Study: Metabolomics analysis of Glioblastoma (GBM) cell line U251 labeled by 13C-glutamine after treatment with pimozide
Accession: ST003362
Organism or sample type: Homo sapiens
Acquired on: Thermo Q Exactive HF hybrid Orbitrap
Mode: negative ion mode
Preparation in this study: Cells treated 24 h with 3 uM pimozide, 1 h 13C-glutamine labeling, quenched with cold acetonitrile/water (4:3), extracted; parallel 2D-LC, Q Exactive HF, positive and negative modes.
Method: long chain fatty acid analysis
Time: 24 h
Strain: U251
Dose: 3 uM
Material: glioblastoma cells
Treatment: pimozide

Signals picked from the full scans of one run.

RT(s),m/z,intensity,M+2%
853,401.291,6.7e6,6
853,415.307,5.8e6,7
853,391.262,5.7e5,36
855,279.233,3.8e6,8
855,451.307,5.2e5,9
857,321.211,9.9e5,4
862,351.221,9.5e5,-
863,291.233,4.4e5,6
863,303.233,1.4e6,6
865,451.307,7.5e5,-
865,465.322,5.3e5,8
865,325.275,3.9e5,6
865,457.317,4.0e5,-
865,648.426,7.0e5,9
866,325.239,5.5e5,-
866,279.233,2.5e7,4
866,347.221,6.8e5,-
866,361.236,4.5e5,-
868,267.233,2.1e6,-
868,375.312,5.5e5,-
870,329.249,3.3e6,4
870,299.260,7.1e5,-
871,427.323,5.6e5,26
874,279.233,2.3e6,4
874,305.249,5.6e5,7
877,433.334,4.7e5,-
878,784.997,4.9e6,12
878,799.012,1.3e6,-
879,267.233,5.5e5,-
880,366.172,1.6e6,4
880,242.176,1.1e6,-
881,239.060,5.3e6,-
881,223.029,1.2e6,-
881,240.060,9.9e5,-
881,507.122,6.5e5,31
881,241.056,5.3e5,-
882,373.297,1.5e6,3
882,359.281,1.2e6,4
884,569.516,1.0e6,8
886,259.246,4.2e5,-
886,305.249,2.2e6,-
886,356.160,1.1e6,-
886,673.580,6.8e5,-
886,255.233,1.6e8,2
886,511.473,1.4e7,8
886,301.239,5.9e6,2
886,355.158,4.0e6,-
886,337.236,3.3e6,-
886,533.454,1.3e6,-
886,323.220,2.0e6,-
887,594.396,7.2e5,-
893,329.249,3.0e6,4
894,387.312,5.1e5,4
894,653.303,9.5e5,8
894,401.328,9.3e5,5
895,242.176,1.5e6,2
895,655.423,6.7e5,11
895,313.239,5.6e5,-
895,379.157,4.2e5,-
896,395.248,8.0e5,-
903,403.307,5.8e5,6
904,417.323,4.0e5,6
905,355.265,6.2e5,-
906,305.249,1.8e7,5
906,373.237,6.0e5,-
907,399.312,9.4e5,-
907,385.296,9.3e5,-
908,453.322,3.8e5,-
909,365.253,5.5e5,-
910,285.262,4.5e5,-
911,585.487,7.5e5,-
911,563.505,4.8e6,-
911,381.174,1.4e6,10
911,349.236,1.4e6,5
911,281.249,8.0e7,3
911,564.509,1.9e6,-
911,363.252,1.5e6,-
912,327.254,3.6e6,4
912,700.620,3.8e5,-
913,699.617,8.1e5,-
913,463.364,2.7e6,5
913,477.380,1.9e6,6
915,650.442,1.2e6,8
915,664.457,5.7e5,9
916,403.307,4.0e6,5
916,417.323,3.4e6,5
917,691.506,4.8e5,15
917,332.268,2.8e6,-
918,331.265,1.1e7,-
918,453.323,6.1e5,-
918,333.271,5.5e5,-
918,467.338,4.3e5,12
918,439.274,5.1e5,-
919,269.249,1.7e6,2
924,381.338,6.4e5,5
925,396.349,4.0e5,-
929,681.299,7.1e6,9
929,695.314,4.0e6,9
929,678.300,5.7e5,8
929,698.287,4.9e5,-
930,269.249,4.4e6,-
930,319.265,1.0e6,7
930,270.252,8.3e5,-
934,307.265,3.9e6,5
935,429.339,9.2e5,10
937,717.522,1.3e6,16
937,731.537,5.7e5,15
937,676.459,5.6e5,11
939,307.265,4.6e6,5
944,331.265,9.7e5,5
950,357.281,1.9e6,6
950,295.265,1.1e6,-
951,307.265,1.9e6,5
952,473.283,4.5e6,5
953,705.522,4.5e5,12
960,333.281,6.0e5,-
968,333.281,1.3e7,7
969,387.312,5.8e5,4
970,401.328,6.6e5,4
970,377.283,4.6e5,-
970,625.580,6.7e5,-
971,365.268,2.1e6,-
971,283.265,1.0e8,2
971,567.537,9.4e6,9
971,329.270,5.8e6,4
971,383.190,5.2e6,7
971,351.252,1.8e6,2
971,473.283,1.5e6,6
971,589.518,9.1e5,12
971,319.241,4.0e5,32
971,326.271,5.1e5,-
976,481.333,4.1e5,7
977,341.270,4.8e5,-
980,369.302,5.3e5,4
988,719.537,4.1e6,12
988,733.553,2.0e6,12
988,473.283,6.5e5,6
988,355.286,6.1e5,5
988,409.206,5.5e5,10
988,309.280,1.3e7,4
993,669.460,4.5e5,10
993,239.060,8.3e5,-
997,359.296,1.2e6,8
1005,721.553,4.4e5,13
1006,745.553,4.9e6,13
1006,759.570,2.2e6,13
1008,335.296,1.1e6,6
1008,385.312,4.7e5,7
1010,297.280,6.5e5,3
1013,335.296,1.1e6,7
1022,733.553,1.7e6,11
1022,747.569,7.4e5,12
1028,745.553,5.0e5,-
1029,361.312,9.0e5,6
1037,353.286,1.3e6,4
1041,480.443,7.4e5,-
1045,311.296,2.8e6,3
1046,722.501,2.5e6,17
1046,736.516,1.0e6,19
1049,746.500,6.5e5,18
1050,397.333,5.0e5,4
1051,387.328,6.9e5,9
1054,747.569,4.7e6,12
1054,761.585,2.0e6,13
1056,337.312,3.6e6,4
1063,748.517,2.0e6,22
1063,762.532,8.4e5,23
1063,772.517,6.8e5,-
1064,494.459,7.2e5,6
1068,749.586,6.2e5,-
1073,363.327,1.6e6,6
1078,598.506,4.9e5,9
1079,710.479,5.2e5,-
1079,325.312,8.3e5,3
1079,760.561,5.7e5,-
1079,760.494,1.6e6,16
1079,686.479,1.4e6,14
1080,283.265,1.2e6,2
1080,255.233,1.0e6,-
1080,351.252,6.0e5,-
1080,186.114,5.5e5,-
1081,323.221,4.3e5,-
1081,552.464,2.4e6,24
1081,499.308,1.5e6,7
1081,566.480,7.7e5,24
1087,774.532,1.8e6,20
1087,788.548,7.3e5,-
1087,313.079,5.4e5,15
1087,351.327,4.5e5,-
1099,744.566,4.9e5,15
1104,750.533,1.8e6,15
1104,764.549,7.8e5,15
1107,774.533,5.8e5,-
1110,339.328,2.7e6,3
1116,365.343,6.9e6,4
1116,411.349,5.2e5,5
1122,776.548,1.1e6,-
1122,790.564,5.4e5,-
1125,554.480,9.6e5,-
1125,568.496,5.7e5,-
1128,489.278,5.4e5,-
1136,580.496,1.3e6,11
1136,594.512,7.3e5,12
1140,746.516,7.4e5,13
1144,764.527,7.6e5,13
1150,772.532,3.9e5,15
1154,722.516,1.1e6,11
1155,748.533,4.0e5,14
1165,367.359,8.9e5,4
1165,748.532,4.3e5,-
1174,582.511,1.4e6,11
1174,596.527,8.7e5,12
1180,766.542,7.7e5,14
1183,742.540,1.2e6,13
1186,581.526,8.1e5,9
1186,595.542,5.2e5,-
1186,750.546,3.9e5,14
1228,609.559,1.9e6,10
1228,623.575,1.3e6,-
1228,606.559,5.1e5,-
